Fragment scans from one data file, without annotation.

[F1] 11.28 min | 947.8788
648.601|999;930.854|526;929.857|249;648.619|161;608.565|136;
930.886|124;929.875|112;944.732|101;849.777|93

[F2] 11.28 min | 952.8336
949.679|999;929.852|707;669.577|653;949.713|478

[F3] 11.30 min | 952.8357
929.848|999;669.578|655

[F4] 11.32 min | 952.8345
952.841|999

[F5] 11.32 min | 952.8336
952.822|999;929.854|7;669.579|6

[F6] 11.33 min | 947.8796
648.600|999;930.857|664;929.858|366;608.566|198;849.774|181;
849.760|51;929.881|47;944.718|47;944.741|47

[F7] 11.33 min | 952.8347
929.843|999;669.571|766;949.681|473

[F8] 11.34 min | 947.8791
648.600|999;930.857|567;929.842|288;608.566|171;849.772|94;
929.822|79;944.765|71
